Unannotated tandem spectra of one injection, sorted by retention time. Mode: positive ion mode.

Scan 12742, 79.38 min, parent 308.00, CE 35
       mass  norm. int.
     265.69          29
     279.95           5
     307.74         999

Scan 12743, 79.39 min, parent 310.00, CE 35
       mass  norm. int.
     224.91           1
     243.73           1
     245.85           1
     267.66          27
     268.90           2
     281.78           4
     282.92           1
     290.96           1
     292.06           1
     293.00           1
     309.66         999

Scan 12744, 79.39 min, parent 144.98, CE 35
       mass  norm. int.
     144.61         999

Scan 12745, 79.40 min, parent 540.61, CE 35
       mass  norm. int.
     326.97         116
     497.51          11
     509.47          21
     522.87          99
     534.74         999
     535.64          65

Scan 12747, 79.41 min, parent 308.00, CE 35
       mass  norm. int.
     265.79          24
     279.82           5
     307.69         999

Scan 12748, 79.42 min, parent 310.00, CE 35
       mass  norm. int.
     267.75          27
     281.80           5
     309.72         999

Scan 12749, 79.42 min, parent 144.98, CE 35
       mass  norm. int.
     126.84           1
     144.64         999

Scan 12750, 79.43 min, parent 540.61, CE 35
       mass  norm. int.
     326.94         114
     509.45          11
     522.23          12
     522.87          99
     525.36          13
     534.76         999
     536.98          16
     540.81          16

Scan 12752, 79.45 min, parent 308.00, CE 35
       mass  norm. int.
     265.74          28
     279.81           5
     307.71         999

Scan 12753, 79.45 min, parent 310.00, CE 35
       mass  norm. int.
     267.71          26
     281.87           5
     309.72         999

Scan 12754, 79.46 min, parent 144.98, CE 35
       mass  norm. int.
     126.91           1
     144.60         999

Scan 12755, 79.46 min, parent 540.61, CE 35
       mass  norm. int.
     326.92         138
     491.13          23
     497.51          11
     509.28          16
     522.84         114
     525.43          18
     534.76         999
     536.43          20

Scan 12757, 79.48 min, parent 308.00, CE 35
       mass  norm. int.
     265.68          30
     279.70           6
     307.69         999

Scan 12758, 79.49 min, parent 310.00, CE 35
       mass  norm. int.
     263.87           1
     267.69          35
     268.82           2
     281.00           1
     281.85           5
     282.79           1
     289.70           1
     291.94           1
     309.65         999

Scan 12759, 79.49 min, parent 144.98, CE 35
       mass  norm. int.
     144.64         999

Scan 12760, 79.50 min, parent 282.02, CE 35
       mass  norm. int.
     281.78         999

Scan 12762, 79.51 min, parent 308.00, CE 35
       mass  norm. int.
     265.75          32
     279.76           6
     307.67         999

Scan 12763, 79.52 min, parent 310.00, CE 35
       mass  norm. int.
     267.72          34
     281.77           7
     309.67         999

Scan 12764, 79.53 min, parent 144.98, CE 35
       mass  norm. int.
      84.98           1
     126.89           1
     144.63         999

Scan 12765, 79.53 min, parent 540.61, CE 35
       mass  norm. int.
     326.87         108
     491.24          12
     509.40          18
     522.80          87
     525.25          26
     533.19          10
     534.72         999
     536.18          17

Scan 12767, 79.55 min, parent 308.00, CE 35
       mass  norm. int.
     265.72          30
     279.81           7
     307.73         999

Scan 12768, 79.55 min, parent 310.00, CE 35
       mass  norm. int.
     267.78          26
     281.84           6
     309.71         999

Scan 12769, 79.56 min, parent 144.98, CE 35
       mass  norm. int.
     126.87           1
     144.62         999

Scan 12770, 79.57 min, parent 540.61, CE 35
       mass  norm. int.
     326.91         145
     491.16          16
     509.41          14
     522.81         133
     525.34          16
     533.06          11
     534.71         999
     536.30          27
     537.33          15

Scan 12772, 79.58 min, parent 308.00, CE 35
       mass  norm. int.
     265.66          28
     307.69         999

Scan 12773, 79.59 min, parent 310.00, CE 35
       mass  norm. int.
     267.67          28
     309.74         999

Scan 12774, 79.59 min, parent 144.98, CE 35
       mass  norm. int.
     103.85           1
     144.61         999

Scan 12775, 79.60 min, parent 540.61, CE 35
       mass  norm. int.
     326.99         118
     509.41          20
     522.27          11
     522.93          99
     525.35          11
     534.76         999
     536.97          10

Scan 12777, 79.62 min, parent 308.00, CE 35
       mass  norm. int.
     265.72          27
     307.73         999

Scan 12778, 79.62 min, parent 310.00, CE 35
       mass  norm. int.
     267.65          30
     309.75         999

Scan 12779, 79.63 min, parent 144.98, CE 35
       mass  norm. int.
      88.94           1
      99.02           1
     144.64         999

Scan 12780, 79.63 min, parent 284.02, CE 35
       mass  norm. int.
     108.92           1
     147.86           1
     159.98           1
     164.81           1
     176.83           1
     180.07           1
     184.09           1
     186.79           1
     197.92           1
     199.98           1
     211.88           1
     222.16           1
     223.06           1
     225.95           1
     247.95           1
     256.11           1
     263.23           2
     264.03           1
     265.84           3
     266.74           1
     269.81           1
     283.67         999

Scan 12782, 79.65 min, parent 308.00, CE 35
       mass  norm. int.
     265.76          29
     307.69         999

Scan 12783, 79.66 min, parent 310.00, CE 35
       mass  norm. int.
     267.68          31
     309.70         999

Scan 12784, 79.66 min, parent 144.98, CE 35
       mass  norm. int.
     115.85           1
     127.15           1
     144.60         999

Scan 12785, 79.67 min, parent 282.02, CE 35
       mass  norm. int.
     240.73           6
     281.71         999

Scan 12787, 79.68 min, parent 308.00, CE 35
       mass  norm. int.
     265.73          28
     279.81           6
     307.71         999

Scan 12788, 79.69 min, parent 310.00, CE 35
       mass  norm. int.
     267.68          28
     281.78           6
     309.74         999

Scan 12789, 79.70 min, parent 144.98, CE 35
       mass  norm. int.
      89.00           1
     144.67         999

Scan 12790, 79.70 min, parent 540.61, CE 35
       mass  norm. int.
     326.92         115
     522.27          22
     522.88         106
     534.73         999
     535.90          30
     536.84          14

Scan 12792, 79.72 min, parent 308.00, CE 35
       mass  norm. int.
     265.63          25
     307.68         999

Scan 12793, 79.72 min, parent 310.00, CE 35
       mass  norm. int.
     267.84          26
     281.87           7
     309.72         999

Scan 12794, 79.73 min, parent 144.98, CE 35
       mass  norm. int.
     144.63         999

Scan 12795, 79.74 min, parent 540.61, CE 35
       mass  norm. int.
     326.97         127
     491.15          19
     509.49          10
     522.29          14
     522.92         109
     525.42          14
     534.75         999
     536.99          11
     540.95          15

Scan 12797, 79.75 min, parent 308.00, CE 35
       mass  norm. int.
     265.63          29
     279.81           5
     307.68         999

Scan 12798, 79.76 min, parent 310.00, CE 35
       mass  norm. int.
     267.70          30
     309.66         999

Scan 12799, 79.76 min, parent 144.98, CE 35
       mass  norm. int.
     144.67         999

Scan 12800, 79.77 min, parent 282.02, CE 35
       mass  norm. int.
     281.81         999

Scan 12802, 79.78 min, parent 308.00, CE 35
       mass  norm. int.
     265.67          30
     307.71         999

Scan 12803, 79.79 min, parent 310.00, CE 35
       mass  norm. int.
     267.71          31
     281.79           6
     309.69         999

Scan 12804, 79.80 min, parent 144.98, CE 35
       mass  norm. int.
     144.65         999

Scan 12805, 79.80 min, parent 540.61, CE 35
       mass  norm. int.
     326.91         131
     491.03          13
     522.83         126
     525.57          18
     533.02          13
     534.76         999
     536.34          16
     537.39          12

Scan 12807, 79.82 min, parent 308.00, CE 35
       mass  norm. int.
     265.69          30
     279.77           6
     307.76         999

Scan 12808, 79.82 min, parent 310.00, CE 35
       mass  norm. int.
     267.70          26
     281.85           5
     309.72         999

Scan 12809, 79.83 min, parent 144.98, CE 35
       mass  norm. int.
     144.63         999

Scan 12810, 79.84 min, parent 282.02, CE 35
       mass  norm. int.
     281.80         999

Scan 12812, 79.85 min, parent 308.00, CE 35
       mass  norm. int.
     265.66          30
     279.77           7
     307.77         999

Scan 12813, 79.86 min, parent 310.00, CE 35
       mass  norm. int.
     267.73          31
     309.72         999

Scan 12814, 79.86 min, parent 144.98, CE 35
       mass  norm. int.
     116.86           1
     144.65         999

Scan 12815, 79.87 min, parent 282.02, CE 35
       mass  norm. int.
     281.76         999

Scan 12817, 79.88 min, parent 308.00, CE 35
       mass  norm. int.
     265.67          26
     307.71         999

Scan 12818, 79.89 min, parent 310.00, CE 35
       mass  norm. int.
     267.74          24
     309.68         999

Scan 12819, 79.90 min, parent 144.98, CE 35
       mass  norm. int.
     126.88           1
     144.63         999

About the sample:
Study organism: Solanum lycopersicum
Acquired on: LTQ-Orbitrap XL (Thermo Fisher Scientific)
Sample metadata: organism: Solanum lycopersicum; ecotype: Micro-Tom; tissue: fruit; cultivar: Micro-Tom; dev stage: stage 1 fruit
Project: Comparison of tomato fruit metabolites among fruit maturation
